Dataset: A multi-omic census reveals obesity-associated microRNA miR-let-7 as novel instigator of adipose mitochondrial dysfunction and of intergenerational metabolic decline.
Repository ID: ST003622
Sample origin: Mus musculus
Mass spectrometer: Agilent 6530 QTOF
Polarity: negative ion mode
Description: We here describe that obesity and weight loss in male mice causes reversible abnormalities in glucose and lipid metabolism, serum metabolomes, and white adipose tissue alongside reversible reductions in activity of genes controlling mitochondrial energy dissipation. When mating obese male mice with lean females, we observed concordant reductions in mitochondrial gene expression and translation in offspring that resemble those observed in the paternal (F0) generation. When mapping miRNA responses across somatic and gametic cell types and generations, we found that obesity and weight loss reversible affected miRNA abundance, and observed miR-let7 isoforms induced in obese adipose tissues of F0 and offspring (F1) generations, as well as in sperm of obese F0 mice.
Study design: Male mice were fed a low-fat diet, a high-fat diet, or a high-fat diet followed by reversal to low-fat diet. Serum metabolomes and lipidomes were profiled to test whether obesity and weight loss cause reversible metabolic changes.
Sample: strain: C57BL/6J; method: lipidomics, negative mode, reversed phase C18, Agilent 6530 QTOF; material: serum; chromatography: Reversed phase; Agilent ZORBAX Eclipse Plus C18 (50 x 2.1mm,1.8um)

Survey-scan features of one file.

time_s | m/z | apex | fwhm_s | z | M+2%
339 | 422.132 | 1.6e3 | 10 | - | -
339 | 908.597 | 1.5e3 | 7 | 1 | -
339 | 563.465 | 1.8e3 | 5 | - | -
339 | 373.011 | 1.7e3 | 8 | - | -
339 | 294.180 | 1.6e3 | 19 | - | -
339 | 353.212 | 1.5e3 | 23 | - | -
339 | 335.036 | 1.4e3 | 8 | - | -
339 | 61.989 | 1.4e3 | 10 | - | -
339 | 321.005 | 1.2e3 | 6 | - | -
339 | 538.999 | 1.2e3 | 13 | - | -
340 | 282.252 | 2.1e3 | 19 | - | -
340 | 340.124 | 1.3e3 | 10 | - | -
340 | 353.209 | 1.2e3 | 12 | - | -
340 | 224.026 | 2.8e3 | 13 | - | -
340 | 545.015 | 1.7e3 | 9 | - | -
340 | 288.015 | 1.5e3 | 10 | - | -
340 | 551.032 | 1.3e3 | 8 | - | -
341 | 253.033 | 1.8e3 | 11 | - | -
341 | 776.553 | 1.4e3 | 5 | - | -
341 | 806.585 | 1.2e3 | 6 | - | -
341 | 627.016 | 1.2e3 | 9 | - | -
341 | 780.518 | 2.2e3 | 7 | 1 | -
341 | 113.073 | 1.9e3 | 15 | - | -
341 | 179.058 | 1.9e3 | 59 | - | -
341 | 309.183 | 1.3e3 | 4 | - | -
341 | 276.995 | 1.3e3 | 10 | - | -
341 | 401.141 | 1.1e3 | 9 | - | -
342 | 341.112 | 2.2e3 | 11 | - | -
342 | 799.531 | 1.5e3 | 7 | - | -
342 | 253.141 | 1.3e3 | 11 | - | -
342 | 294.182 | 1.3e3 | 6 | - | -
342 | 859.530 | 1.3e3 | 5 | - | -
342 | 340.129 | 1.2e3 | 5 | - | -
342 | 986.526 | 1.1e3 | 3 | 1 | -
342 | 1087.641 | 1.1e3 | 4 | 1 | -
342 | 469.029 | 3.0e3 | 9 | - | -
342 | 752.528 | 2.5e3 | 7 | 1 | -
342 | 858.537 | 1.9e3 | 5 | - | -
342 | 276.991 | 1.6e3 | 10 | - | -
342 | 209.005 | 1.5e3 | 14 | - | -
343 | 910.521 | 3.2e3 | 4 | 1 | -
343 | 992.524 | 2.5e3 | 5 | 1 | -
343 | 834.529 | 1.6e3 | 4 | - | -
343 | 341.117 | 1.4e3 | 3 | - | -
343 | 968.526 | 1.1e3 | 3 | - | -
343 | 647.455 | 1.1e3 | 6 | - | -
343 | 798.527 | 3.0e3 | 7 | - | -
343 | 747.729 | 2.5e3 | 5 | - | -
343 | 886.524 | 2.5e3 | 3 | 1 | -
344 | 876.610 | 3.0e3 | 7 | 1 | -
344 | 1090.621 | 2.5e3 | 7 | 1 | -
344 | 269.245 | 1.8e3 | 7 | - | -
344 | 934.614 | 1.4e3 | 6 | 1 | -
344 | 203.030 | 1.4e3 | 5 | - | -
344 | 195.082 | 1.3e3 | 4 | - | -
344 | 582.510 | 1.2e3 | 7 | - | -
344 | 1172.616 | 1.1e3 | 8 | 1 | -
344 | 572.481 | 1.6e3 | 4 | 1 | 43
344 | 1166.600 | 1.6e3 | 6 | 1 | -
344 | 171.135 | 1.5e3 | 7 | - | -
344 | 650.495 | 1.5e3 | 5 | 1 | -
344 | 254.220 | 1.1e3 | 52 | - | -
345 | 778.594 | 2.6e3 | 5 | 1 | -
345 | 1084.598 | 2.0e3 | 8 | 1 | -
345 | 788.621 | 2.0e3 | 6 | - | -
345 | 626.535 | 3.1e3 | 5 | 1 | -
345 | 1090.615 | 2.4e3 | 8 | 1 | -
345 | 821.577 | 1.8e3 | 5 | - | -
345 | 203.033 | 1.4e3 | 8 | - | -
345 | 912.576 | 1.2e3 | 6 | - | -
345 | 221.008 | 1.2e3 | 4 | - | -
346 | 1135.709 | 1.1e3 | 7 | - | -
346 | 599.529 | 1.2e3 | 8 | - | -
347 | 1136.712 | 1.1e3 | 6 | 1 | -
348 | 653.469 | 2.5e3 | 7 | 1 | -
348 | 172.031 | 2.1e3 | 18 | - | -
348 | 807.535 | 1.2e3 | 14 | - | -
348 | 156.029 | 1.1e3 | 20 | - | -
348 | 449.153 | 1.1e3 | 13 | - | -
348 | 904.624 | 2.4e3 | 7 | 1 | 28
348 | 1003.600 | 1.9e3 | 11 | 1 | -
349 | 644.528 | 2.4e3 | 6 | 1 | -
349 | 806.534 | 2.3e3 | 8 | 1 | -
349 | 155.002 | 2.3e3 | 3 | - | -
349 | 186.039 | 1.6e3 | 15 | - | -
349 | 292.037 | 1.4e3 | 3 | - | -
350 | 217.161 | 1.1e3 | 6 | - | -
351 | 855.574 | 1.7e3 | 6 | - | -
351 | 1654.198 | 2.8e3 | 6 | 1 | 64
351 | 878.606 | 1.4e3 | 11 | - | -
352 | 922.587 | 2.6e3 | 8 | 1 | -
352 | 1678.198 | 2.2e3 | 7 | 1 | -
352 | 511.350 | 1.9e3 | 25 | - | -
352 | 212.101 | 1.5e3 | 25 | - | -
352 | 900.609 | 1.2e3 | 7 | - | -
352 | 946.580 | 1.1e3 | 8 | - | -
352 | 802.601 | 1.1e3 | 8 | - | -
353 | 104.034 | 1.1e3 | 6 | - | -
353 | 1026.597 | 2.4e3 | 8 | - | -
353 | 821.583 | 1.3e3 | 2 | - | -
354 | 796.582 | 1.3e3 | 9 | 1 | -
354 | 219.006 | 1.2e3 | 41 | - | -
354 | 171.135 | 1.7e3 | 31 | - | -
355 | 292.030 | 1.4e3 | 8 | - | -
355 | 1027.601 | 1.3e3 | 10 | 1 | -
355 | 365.265 | 1.1e3 | 28 | - | -
355 | 1056.612 | 1.1e3 | 14 | 1 | -
356 | 817.639 | 2.7e3 | 4 | - | -
356 | 300.011 | 1.7e3 | 16 | - | -
356 | 467.409 | 1.3e3 | 24 | - | -
356 | 1108.601 | 1.3e3 | 8 | 1 | -
356 | 856.575 | 1.3e3 | 6 | - | -
356 | 155.001 | 2.3e3 | 22 | - | -
356 | 288.026 | 1.6e3 | 7 | - | -
357 | 1114.616 | 1.8e3 | 8 | 1 | -
357 | 253.031 | 1.4e3 | 5 | - | -
357 | 886.613 | 1.1e3 | 7 | 1 | -
358 | 772.621 | 2.6e3 | 6 | - | -
358 | 197.049 | 2.0e3 | 5 | - | -
358 | 778.618 | 1.6e3 | 6 | 1 | -
358 | 309.182 | 1.4e3 | 8 | - | -
358 | 918.621 | 2.8e3 | 8 | 1 | -
359 | 817.627 | 1.6e3 | 5 | - | -
359 | 838.644 | 1.1e3 | 4 | - | -
359 | 906.550 | 2.1e3 | 7 | 1 | -
359 | 269.092 | 2.0e3 | 30 | - | -
359 | 773.629 | 1.5e3 | 5 | - | -
359 | 984.601 | 1.3e3 | 10 | 1 | -
359 | 321.000 | 1.2e3 | 7 | - | -
359 | 447.206 | 1.1e3 | 32 | - | -
360 | 172.033 | 1.6e3 | 4 | - | -
360 | 988.552 | 1.4e3 | 7 | 1 | -
360 | 305.165 | 1.3e3 | 4 | - | -
361 | 369.301 | 3.1e3 | 7 | - | -
361 | 976.624 | 2.5e3 | 8 | 1 | 32
361 | 902.599 | 2.3e3 | 4 | - | -
361 | 577.448 | 1.3e3 | 9 | - | -
361 | 531.364 | 1.1e3 | 9 | - | -
362 | 309.177 | 1.8e3 | 31 | - | -
362 | 637.466 | 1.6e3 | 7 | 1 | -
362 | 762.541 | 1.5e3 | 13 | - | -
362 | 381.299 | 1.5e3 | 7 | - | -
362 | 449.150 | 1.1e3 | 26 | - | -
362 | 288.012 | 1.4e3 | 3 | - | -
363 | 760.529 | 2.7e3 | 12 | 1 | -
363 | 241.217 | 1.7e3 | 58 | - | -
363 | 878.565 | 1.6e3 | 5 | 1 | -
363 | 1006.539 | 1.3e3 | 6 | - | -
363 | 225.004 | 2.7e3 | 5 | - | -
363 | 294.180 | 1.6e3 | 36 | - | -
363 | 771.607 | 1.5e3 | 6 | - | -
363 | 421.158 | 1.2e3 | 15 | - | -
364 | 1012.552 | 3.1e3 | 7 | 1 | 27
364 | 736.527 | 1.6e3 | 12 | 1 | 40
364 | 769.553 | 2.9e3 | 7 | - | -
364 | 256.235 | 2.4e3 | 3 | - | -
364 | 1116.630 | 2.0e3 | 7 | - | -
364 | 1094.556 | 1.3e3 | 5 | 1 | -
364 | 1110.615 | 1.2e3 | 9 | 1 | -
364 | 321.004 | 1.1e3 | 5 | - | -
365 | 393.373 | 3.0e3 | 7 | 1 | -
365 | 1192.616 | 1.1e3 | 7 | 1 | -
365 | 134.047 | 1.1e3 | 33 | - | -
365 | 642.566 | 1.8e3 | 6 | 1 | -
365 | 582.543 | 1.4e3 | 8 | - | -
365 | 1028.608 | 1.3e3 | 10 | 1 | -
365 | 597.350 | 1.3e3 | 12 | - | -
366 | 782.533 | 1.3e3 | 7 | 1 | -
366 | 1117.632 | 1.1e3 | 8 | - | -
366 | 113.073 | 2.1e3 | 16 | - | -
366 | 353.212 | 1.2e3 | 5 | - | -
366 | 202.034 | 1.2e3 | 3 | - | -
366 | 798.638 | 1.2e3 | 7 | - | -
367 | 873.620 | 2.3e3 | 4 | - | -
367 | 358.998 | 1.2e3 | 10 | - | -
367 | 854.622 | 1.8e3 | 10 | - | -
367 | 269.246 | 1.7e3 | 39 | - | -
367 | 538.999 | 1.3e3 | 19 | - | -
367 | 217.162 | 1.2e3 | 4 | - | -
367 | 830.608 | 1.2e3 | 9 | - | -
368 | 195.085 | 1.6e3 | 21 | - | -
368 | 365.035 | 1.1e3 | 4 | - | -
368 | 288.015 | 1.7e3 | 3 | - | -
368 | 817.581 | 1.4e3 | 9 | - | -
369 | 702.542 | 3.2e3 | 9 | - | -
369 | 940.625 | 2.9e3 | 8 | 1 | 23
369 | 253.033 | 1.9e3 | 51 | - | -
369 | 340.126 | 1.7e3 | 18 | - | -
369 | 610.540 | 1.2e3 | 9 | - | -
369 | 335.035 | 1.8e3 | 49 | - | -
369 | 401.135 | 1.5e3 | 12 | - | -
369 | 1022.628 | 1.1e3 | 9 | 1 | -
370 | 225.006 | 2.1e3 | 18 | - | -
370 | 925.656 | 1.6e3 | 16 | - | -
370 | 195.993 | 1.1e3 | 20 | - | -
370 | 793.559 | 2.3e3 | 8 | - | -
370 | 151.000 | 1.8e3 | 82 | - | -
371 | 876.617 | 2.0e3 | 8 | 1 | -
371 | 703.545 | 1.5e3 | 9 | - | -
371 | 284.268 | 1.4e3 | 50 | - | -
